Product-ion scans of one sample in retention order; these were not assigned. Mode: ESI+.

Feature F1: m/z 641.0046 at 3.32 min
mz <- c(637.975, 617.961, 603.030, 602.021, 601.909, 600.957, 582.006, 562.015, 539.999, 538.006, 520.006, 517.998, 343.170, 283.012)
I <- c(10.9, 7.7, 16.7, 100.0, 17.0, 6.4, 7.0, 5.4, 5.5, 7.6, 5.3, 8.7, 6.1, 5.4)

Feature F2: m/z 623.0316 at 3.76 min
mz <- c(623.032, 558.016, 541.011, 540.006, 477.989, 475.994, 457.984, 455.989, 415.974, 413.977, 393.970, 351.959, 331.952, 289.941)
I <- c(87.2, 33.8, 13.1, 100.0, 41.2, 22.8, 6.4, 20.4, 15.2, 14.7, 23.3, 9.7, 14.1, 5.8)

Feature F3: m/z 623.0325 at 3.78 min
mz <- c(623.031, 558.016, 541.009, 540.005, 477.988, 475.993, 457.983, 455.988, 415.971, 413.976, 393.969, 351.959, 331.953, 289.941)
I <- c(93.7, 34.3, 11.1, 100.0, 42.0, 21.7, 7.4, 23.6, 16.9, 12.9, 20.8, 9.7, 12.7, 6.4)

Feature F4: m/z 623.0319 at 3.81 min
mz <- c(623.031, 558.016, 541.009, 540.006, 477.989, 475.993, 457.982, 455.986, 415.971, 413.976, 393.969, 351.958, 331.953, 289.943)
I <- c(100.0, 31.6, 11.6, 99.7, 37.8, 21.8, 6.1, 18.6, 16.2, 16.5, 19.9, 8.5, 12.2, 8.1)

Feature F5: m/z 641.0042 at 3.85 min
mz <- c(603.042, 602.018, 582.009, 540.005, 453.982, 393.962, 389.761, 376.927, 319.985, 280.973, 264.027, 250.937, 187.074, 175.025)
I <- c(5.9, 100.0, 18.8, 10.7, 7.2, 8.8, 7.6, 6.3, 6.2, 5.9, 6.4, 5.9, 7.8, 5.9)

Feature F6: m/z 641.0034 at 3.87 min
mz <- c(637.970, 603.024, 602.026, 601.930, 581.982, 562.032, 540.010, 537.862, 455.992, 392.849, 332.975, 314.947, 254.899, 175.025)
I <- c(12.6, 23.0, 100.0, 11.3, 12.3, 6.4, 13.3, 9.0, 7.1, 6.0, 6.0, 6.0, 6.5, 8.3)

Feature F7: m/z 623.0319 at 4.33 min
mz <- c(623.033, 558.017, 541.010, 540.006, 477.989, 475.993, 457.981, 455.988, 415.972, 413.975, 393.970, 351.958, 331.953, 289.943)
I <- c(91.0, 35.1, 11.3, 100.0, 41.9, 25.0, 8.4, 21.5, 15.1, 16.5, 23.7, 9.0, 12.6, 8.3)

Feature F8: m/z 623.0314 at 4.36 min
mz <- c(623.033, 558.016, 541.006, 540.006, 477.988, 475.993, 457.984, 455.986, 415.971, 413.976, 393.969, 351.958, 331.952, 289.942)
I <- c(91.5, 28.7, 10.8, 100.0, 40.1, 22.9, 5.6, 16.6, 14.5, 13.3, 18.5, 6.9, 11.7, 6.8)

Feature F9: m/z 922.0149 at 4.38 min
mz <- c(922.011, 677.975, 622.034, 603.721, 545.949, 471.817, 362.995, 197.136)
I <- c(100.0, 3.9, 3.7, 2.7, 2.9, 2.8, 3.8, 3.3)

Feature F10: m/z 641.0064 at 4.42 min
mz <- c(638.930, 637.965, 603.048, 603.012, 602.025, 601.940, 582.016, 542.862, 541.001, 540.008, 537.824, 410.994, 255.090, 236.920)
I <- c(8.0, 11.1, 8.6, 13.9, 100.0, 13.1, 13.4, 8.8, 7.8, 9.9, 8.6, 10.4, 9.6, 9.5)

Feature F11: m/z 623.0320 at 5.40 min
mz <- c(623.033, 558.017, 541.009, 540.006, 477.988, 475.993, 457.981, 455.988, 415.972, 413.976, 393.971, 351.960, 331.953, 289.942)
I <- c(82.8, 35.4, 14.2, 100.0, 41.1, 25.2, 8.1, 24.1, 12.4, 15.6, 22.6, 11.6, 11.9, 8.9)

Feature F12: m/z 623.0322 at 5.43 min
mz <- c(623.032, 558.016, 541.010, 540.006, 477.990, 475.993, 457.980, 455.988, 415.970, 413.976, 393.970, 351.960, 331.952, 289.942)
I <- c(86.5, 30.5, 10.1, 100.0, 40.7, 22.1, 6.3, 21.0, 17.0, 15.6, 23.1, 8.4, 13.3, 8.4)

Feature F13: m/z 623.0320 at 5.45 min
mz <- c(623.032, 558.018, 541.010, 540.007, 477.990, 475.993, 457.983, 455.987, 415.972, 413.977, 393.970, 351.959, 331.955, 289.944)
I <- c(92.5, 32.6, 12.3, 100.0, 42.5, 26.3, 6.2, 22.3, 15.4, 18.5, 22.2, 10.1, 13.1, 8.2)

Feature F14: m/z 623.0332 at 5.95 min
mz <- c(623.032, 558.018, 541.010, 540.006, 477.989, 475.993, 457.980, 455.987, 415.970, 413.975, 393.970, 351.961, 331.954, 289.942)
I <- c(86.5, 32.0, 10.1, 100.0, 41.8, 22.3, 7.6, 24.8, 16.6, 16.5, 25.4, 9.3, 11.7, 7.6)

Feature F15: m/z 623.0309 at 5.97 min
mz <- c(623.032, 558.016, 541.007, 540.006, 477.990, 475.993, 457.982, 455.985, 415.972, 413.974, 393.970, 351.960, 331.953, 289.943)
I <- c(95.5, 33.8, 13.3, 100.0, 44.2, 23.4, 7.6, 21.5, 17.0, 17.4, 26.5, 9.8, 14.3, 7.0)

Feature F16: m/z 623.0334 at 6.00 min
mz <- c(623.032, 558.015, 541.009, 540.005, 477.988, 475.992, 457.982, 455.987, 415.972, 413.976, 393.971, 351.961, 331.951, 289.943)
I <- c(84.7, 36.9, 11.2, 100.0, 40.7, 22.9, 9.1, 22.8, 11.1, 18.7, 24.0, 9.4, 12.0, 5.5)

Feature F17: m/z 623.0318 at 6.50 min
mz <- c(623.031, 558.015, 541.007, 540.004, 477.988, 475.993, 455.987, 415.972, 413.976, 393.970, 351.958, 331.954, 289.944, 269.936)
I <- c(77.5, 33.0, 13.0, 100.0, 40.7, 25.2, 22.9, 17.9, 16.2, 28.9, 12.4, 14.6, 11.2, 7.4)

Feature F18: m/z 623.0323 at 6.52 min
mz <- c(623.032, 558.015, 541.005, 540.005, 477.988, 475.993, 457.985, 455.986, 415.971, 413.978, 393.970, 351.961, 331.955, 289.943)
I <- c(76.2, 36.3, 10.1, 100.0, 38.9, 20.7, 6.2, 20.1, 14.0, 15.0, 24.2, 8.2, 14.2, 6.3)

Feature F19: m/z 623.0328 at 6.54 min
mz <- c(623.033, 558.019, 541.009, 540.007, 477.990, 475.994, 457.983, 455.988, 415.973, 413.977, 393.970, 351.959, 331.954, 289.944)
I <- c(86.3, 33.0, 9.5, 100.0, 38.9, 25.7, 6.5, 18.9, 16.3, 17.1, 28.9, 10.4, 10.6, 8.6)

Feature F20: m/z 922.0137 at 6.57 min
mz <- c(922.011, 903.134, 803.700, 764.845, 484.653, 482.801, 414.173, 297.144, 279.193, 279.118, 244.996, 238.105)
I <- c(100.0, 5.0, 4.7, 4.8, 4.6, 4.7, 5.9, 6.8, 4.9, 5.3, 4.5, 4.4)

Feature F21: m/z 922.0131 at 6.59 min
mz <- c(922.014, 569.500, 464.848, 385.119, 347.065, 158.029, 153.057, 137.056)
I <- c(100.0, 5.3, 4.4, 4.2, 3.9, 4.8, 4.3, 4.1)

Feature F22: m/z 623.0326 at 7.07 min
mz <- c(623.030, 558.017, 541.007, 540.006, 477.987, 475.992, 457.984, 455.989, 415.971, 413.977, 393.971, 351.958, 331.953, 289.942)
I <- c(86.5, 30.6, 10.3, 100.0, 34.6, 21.3, 8.1, 20.4, 12.1, 13.6, 22.4, 8.9, 12.0, 7.2)

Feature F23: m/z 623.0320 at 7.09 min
mz <- c(623.031, 558.018, 541.015, 540.006, 477.989, 475.994, 457.984, 455.989, 415.970, 413.977, 393.971, 351.956, 331.955, 289.943)
I <- c(71.7, 31.0, 7.8, 100.0, 34.9, 24.8, 7.7, 20.6, 11.7, 15.4, 21.2, 10.3, 10.3, 9.4)

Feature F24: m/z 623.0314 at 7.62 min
mz <- c(623.033, 558.016, 541.008, 540.006, 477.991, 475.996, 455.988, 415.976, 413.977, 393.970, 351.959, 331.954, 289.941, 269.937)
I <- c(91.2, 36.8, 10.9, 100.0, 42.2, 23.7, 25.4, 20.3, 14.7, 26.5, 9.1, 16.1, 9.2, 7.6)

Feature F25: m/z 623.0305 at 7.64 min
mz <- c(623.033, 558.018, 541.009, 540.006, 477.988, 475.993, 457.984, 455.986, 415.972, 413.979, 393.970, 351.958, 331.952, 289.943)
I <- c(74.4, 31.0, 12.2, 100.0, 41.0, 25.9, 7.2, 21.5, 14.0, 11.9, 26.9, 11.0, 14.0, 7.0)

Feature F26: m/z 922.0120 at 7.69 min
mz <- c(922.013, 565.992, 539.228, 303.206, 192.187, 182.915, 179.106, 149.958)
I <- c(100.0, 5.0, 4.4, 4.6, 5.2, 6.0, 4.5, 5.8)

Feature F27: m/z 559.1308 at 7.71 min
mz <- c(559.133, 357.070, 356.085, 340.041, 302.060, 299.046, 287.003, 268.997, 227.031, 226.040, 225.040, 223.061, 171.012, 117.957)
I <- c(100.0, 6.9, 9.2, 5.1, 5.5, 6.2, 9.2, 4.9, 6.9, 4.7, 8.3, 9.8, 5.2, 4.5)

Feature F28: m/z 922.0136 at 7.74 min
mz <- c(922.016, 754.496, 506.308, 473.850, 428.195, 403.967, 386.003, 377.186, 335.854, 315.128, 242.986, 208.051, 205.030, 155.073)
I <- c(100.0, 5.4, 6.8, 5.3, 6.8, 5.3, 5.9, 6.0, 6.7, 6.7, 5.7, 6.4, 6.8, 5.6)

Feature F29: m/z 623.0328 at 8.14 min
mz <- c(623.032, 558.016, 541.012, 540.007, 477.989, 475.992, 457.983, 455.987, 415.973, 413.977, 393.971, 351.959, 331.954, 289.943)
I <- c(77.6, 30.3, 10.7, 100.0, 43.5, 23.2, 6.8, 23.6, 14.1, 16.4, 21.9, 8.3, 13.4, 9.4)

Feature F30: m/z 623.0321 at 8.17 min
mz <- c(623.032, 558.017, 541.009, 540.004, 477.989, 475.994, 457.984, 455.987, 415.973, 413.977, 393.972, 351.958, 331.953, 289.946)
I <- c(83.5, 37.5, 12.6, 100.0, 35.5, 26.7, 7.3, 22.1, 14.5, 16.8, 25.5, 12.2, 13.8, 9.3)

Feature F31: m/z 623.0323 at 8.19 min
mz <- c(623.031, 558.017, 541.008, 540.005, 477.987, 475.993, 455.990, 415.968, 413.976, 393.970, 373.964, 351.959, 331.952, 289.940)
I <- c(85.6, 38.4, 12.9, 100.0, 36.8, 26.2, 22.7, 17.8, 15.2, 25.5, 7.2, 8.9, 14.9, 7.1)

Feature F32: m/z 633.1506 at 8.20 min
mz <- c(633.149, 360.025, 358.064, 357.072, 356.075, 355.073, 300.060, 299.065, 287.000, 285.006, 227.043, 225.059, 224.064, 223.061)
I <- c(100.0, 6.9, 9.1, 13.9, 5.3, 12.0, 9.4, 7.1, 5.3, 6.3, 5.3, 5.8, 5.0, 12.4)

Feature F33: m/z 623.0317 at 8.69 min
mz <- c(623.032, 558.017, 541.011, 540.006, 477.988, 475.995, 455.987, 415.974, 413.976, 393.970, 353.954, 351.958, 331.950, 289.945)
I <- c(85.8, 36.7, 13.1, 100.0, 41.0, 24.3, 20.5, 13.9, 19.3, 22.3, 8.8, 10.8, 17.1, 8.3)

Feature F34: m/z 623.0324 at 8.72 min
mz <- c(623.031, 558.016, 541.010, 540.006, 477.988, 475.994, 457.984, 455.986, 415.971, 413.977, 393.971, 351.958, 331.952, 289.944)
I <- c(71.1, 38.4, 11.3, 100.0, 39.4, 24.1, 6.2, 19.4, 15.0, 16.1, 24.3, 8.3, 14.1, 7.1)

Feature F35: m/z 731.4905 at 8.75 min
mz <- c(604.450, 567.248, 538.476, 537.484, 302.991, 284.816, 215.023, 196.004, 195.004, 194.968, 190.900, 183.030, 137.056, 109.105)
I <- c(5.2, 6.2, 8.3, 11.5, 5.6, 5.4, 5.8, 7.4, 100.0, 5.8, 10.9, 5.2, 5.1, 6.8)

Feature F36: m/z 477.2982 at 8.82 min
mz <- c(475.261, 365.165, 327.131, 311.106, 310.092, 309.102, 294.061, 271.053, 255.046, 254.043, 253.042, 239.115, 214.037, 147.119)
I <- c(4.5, 30.2, 3.2, 4.7, 5.3, 55.9, 4.4, 8.5, 3.5, 13.9, 100.0, 3.9, 3.8, 8.1)

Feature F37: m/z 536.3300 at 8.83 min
mz <- c(499.270, 421.227, 383.175, 366.171, 365.166, 327.115, 310.107, 309.103, 282.280, 271.049, 254.045, 253.041, 253.001, 147.117)
I <- c(3.9, 8.0, 4.7, 20.8, 73.5, 5.3, 14.5, 100.0, 12.0, 8.7, 12.6, 93.1, 4.1, 4.5)

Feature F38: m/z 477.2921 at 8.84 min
mz <- c(366.170, 365.166, 327.105, 310.107, 309.103, 294.062, 271.052, 254.044, 253.042, 195.016, 177.007, 148.122, 147.115, 105.071)
I <- c(2.3, 17.8, 3.5, 8.3, 43.3, 2.6, 8.9, 18.1, 100.0, 2.5, 4.0, 2.5, 13.9, 4.3)

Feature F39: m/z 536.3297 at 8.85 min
mz <- c(421.225, 383.174, 366.172, 365.166, 327.113, 310.108, 309.104, 294.079, 283.280, 282.278, 271.050, 254.046, 253.042, 147.116)
I <- c(6.6, 6.2, 12.9, 64.2, 6.6, 19.0, 100.0, 3.9, 4.8, 28.3, 4.4, 12.3, 90.6, 7.7)

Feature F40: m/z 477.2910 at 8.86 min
mz <- c(366.169, 365.164, 327.116, 317.209, 310.104, 309.107, 271.054, 254.038, 253.042, 250.258, 232.054, 177.011, 173.012, 147.120)
I <- c(5.4, 14.1, 8.8, 5.4, 26.1, 59.3, 9.5, 6.2, 100.0, 5.4, 5.7, 6.3, 8.1, 24.7)

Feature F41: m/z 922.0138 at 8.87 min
mz <- c(922.014, 455.346, 453.937, 451.128, 287.112, 284.803, 283.124, 251.133, 247.155, 239.123, 198.977, 190.902)
I <- c(100.0, 3.8, 4.0, 3.8, 5.2, 4.2, 5.4, 4.4, 4.1, 4.7, 5.6, 12.0)

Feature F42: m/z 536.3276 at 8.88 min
mz <- c(421.228, 366.164, 365.164, 365.116, 310.107, 309.108, 283.275, 283.230, 282.281, 254.048, 253.042, 161.129, 148.118, 147.116)
I <- c(7.3, 22.1, 65.6, 7.8, 13.8, 100.0, 11.2, 7.1, 49.6, 16.6, 82.6, 7.2, 7.5, 8.2)

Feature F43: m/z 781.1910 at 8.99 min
mz <- c(781.186, 431.082, 361.029, 360.022, 359.028, 357.061, 356.068, 355.063, 301.061, 299.060, 285.007, 225.040, 224.063, 223.065)
I <- c(100.0, 7.1, 8.0, 7.3, 9.7, 15.7, 15.9, 24.2, 10.7, 12.3, 8.1, 9.8, 8.1, 10.5)

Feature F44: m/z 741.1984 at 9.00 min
mz <- c(416.035, 415.036, 359.027, 344.977, 301.057, 300.063, 299.060, 285.009, 281.051, 239.094, 225.043, 168.054, 167.056, 149.046)
I <- c(10.2, 18.9, 53.3, 11.9, 16.5, 20.6, 100.0, 9.7, 11.2, 32.4, 24.6, 9.3, 46.6, 12.5)

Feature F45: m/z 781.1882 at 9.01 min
mz <- c(781.191, 361.022, 360.026, 359.029, 357.066, 356.071, 355.072, 301.056, 300.063, 299.059, 286.009, 226.037, 225.058, 223.061)
I <- c(100.0, 17.1, 6.0, 8.2, 15.4, 17.1, 12.8, 11.0, 11.0, 9.3, 5.8, 6.8, 8.8, 9.8)

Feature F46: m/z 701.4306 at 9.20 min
mz <- c(701.426, 502.475, 456.238, 446.365, 437.203, 344.965, 337.168, 295.174, 253.204, 209.973, 197.085, 165.012, 164.012, 120.965)
I <- c(100.0, 7.0, 5.0, 6.4, 5.1, 6.0, 4.9, 6.0, 4.9, 5.0, 5.1, 5.1, 7.8, 7.1)

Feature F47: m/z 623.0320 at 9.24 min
mz <- c(623.032, 558.017, 541.008, 540.005, 477.989, 475.995, 457.980, 455.987, 415.971, 413.974, 393.971, 351.957, 331.952, 289.941)
I <- c(78.1, 30.8, 9.8, 100.0, 38.4, 24.3, 7.0, 18.6, 15.3, 14.7, 21.9, 11.2, 12.4, 7.0)

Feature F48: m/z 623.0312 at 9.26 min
mz <- c(623.032, 558.018, 541.007, 540.006, 477.990, 475.995, 457.984, 455.985, 415.973, 413.976, 393.968, 352.945, 351.959, 331.955)
I <- c(84.0, 42.5, 16.8, 100.0, 42.9, 25.0, 8.8, 23.6, 16.1, 22.2, 35.7, 7.0, 12.4, 11.0)

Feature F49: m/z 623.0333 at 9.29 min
mz <- c(623.032, 558.017, 541.015, 540.006, 477.988, 475.995, 455.988, 415.974, 413.973, 393.972, 349.962, 331.954, 291.938, 289.943)
I <- c(75.8, 36.3, 8.6, 100.0, 37.3, 19.0, 16.2, 17.3, 13.0, 24.6, 9.1, 13.8, 7.0, 12.9)

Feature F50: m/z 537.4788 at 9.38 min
mz <- c(489.801, 426.797, 381.796, 365.178, 354.813, 337.808, 309.097, 300.309, 299.302, 295.155, 283.282, 282.279, 281.296, 280.865)
I <- c(7.3, 11.5, 8.5, 15.1, 9.7, 7.4, 16.5, 9.8, 22.3, 10.2, 34.9, 100.0, 9.1, 11.4)

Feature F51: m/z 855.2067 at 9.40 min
mz <- c(855.208, 431.079, 371.098, 361.023, 360.026, 359.024, 357.065, 356.071, 355.069, 301.057, 300.062, 299.060, 285.011, 223.063)
I <- c(100.0, 11.9, 20.2, 12.4, 16.4, 23.6, 28.5, 34.8, 39.0, 17.0, 16.1, 25.5, 24.5, 22.4)

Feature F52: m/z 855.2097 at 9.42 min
mz <- c(855.200, 371.107, 360.028, 359.027, 357.067, 356.072, 355.071, 301.054, 300.068, 299.060, 285.012, 225.044, 223.067, 190.906)
I <- c(100.0, 11.1, 13.9, 15.4, 47.1, 33.2, 45.2, 19.4, 15.6, 28.5, 22.2, 12.9, 28.5, 13.7)

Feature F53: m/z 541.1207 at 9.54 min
mz <- c(541.119, 347.971, 303.063, 302.055, 301.055, 300.307, 300.069, 299.067, 284.047, 283.276, 283.036, 282.276, 167.051, 123.041)
I <- c(100.0, 3.6, 3.7, 3.7, 8.7, 4.3, 11.5, 4.7, 3.6, 9.6, 4.6, 9.8, 4.6, 3.7)

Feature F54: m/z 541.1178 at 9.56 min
mz <- c(541.121, 347.972, 346.964, 329.969, 301.058, 300.063, 299.060, 284.038, 283.278, 282.284, 281.297, 169.050, 167.056, 149.043)
I <- c(100.0, 5.1, 9.0, 4.5, 8.8, 5.7, 8.2, 4.2, 14.5, 12.5, 7.7, 4.3, 7.1, 5.9)

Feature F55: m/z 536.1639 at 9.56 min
mz <- c(426.794, 415.039, 344.977, 326.962, 301.065, 300.065, 299.060, 282.280, 281.292, 281.052, 239.090, 168.058, 167.057, 149.044)
I <- c(9.0, 15.2, 19.4, 8.5, 9.1, 23.7, 100.0, 33.5, 8.1, 19.4, 12.4, 8.6, 39.8, 16.0)

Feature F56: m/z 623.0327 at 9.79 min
mz <- c(623.031, 558.014, 541.012, 540.007, 477.986, 475.986, 457.985, 455.987, 415.969, 413.973, 393.972, 351.961, 331.952, 311.945)
I <- c(89.9, 16.6, 11.0, 100.0, 45.0, 15.7, 8.7, 25.7, 9.8, 22.3, 35.6, 14.3, 9.9, 11.3)

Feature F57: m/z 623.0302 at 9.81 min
mz <- c(623.031, 558.018, 541.013, 540.007, 477.986, 475.995, 455.987, 415.971, 413.977, 393.968, 351.958, 331.951, 289.944, 125.992)
I <- c(86.1, 38.6, 15.4, 100.0, 51.2, 22.9, 23.8, 20.2, 26.8, 34.0, 13.7, 16.8, 11.1, 11.1)

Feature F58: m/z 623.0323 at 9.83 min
mz <- c(623.031, 558.024, 541.010, 540.007, 477.989, 475.993, 455.986, 415.974, 413.977, 393.969, 351.958, 331.957, 291.940, 289.941)
I <- c(78.4, 31.7, 13.5, 100.0, 57.1, 29.7, 19.2, 21.1, 14.6, 25.2, 16.0, 23.7, 10.4, 15.8)

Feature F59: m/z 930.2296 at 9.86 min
mz <- c(930.224, 373.095, 372.096, 371.102, 361.020, 360.030, 359.021, 357.065, 356.068, 355.069, 301.063, 299.063, 285.009, 223.067)
I <- c(100.0, 15.6, 17.7, 22.6, 22.2, 15.1, 20.1, 40.2, 28.7, 47.9, 17.4, 21.8, 17.6, 16.2)

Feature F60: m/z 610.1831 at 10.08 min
mz <- c(418.994, 357.064, 356.068, 355.070, 303.020, 300.063, 299.062, 286.010, 285.009, 240.094, 239.095, 225.043, 167.055, 149.045)
I <- c(28.9, 20.5, 35.8, 100.0, 18.2, 22.3, 81.4, 22.2, 79.8, 19.7, 78.0, 20.2, 49.7, 18.4)

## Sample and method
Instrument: maXis
Run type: blank
Title: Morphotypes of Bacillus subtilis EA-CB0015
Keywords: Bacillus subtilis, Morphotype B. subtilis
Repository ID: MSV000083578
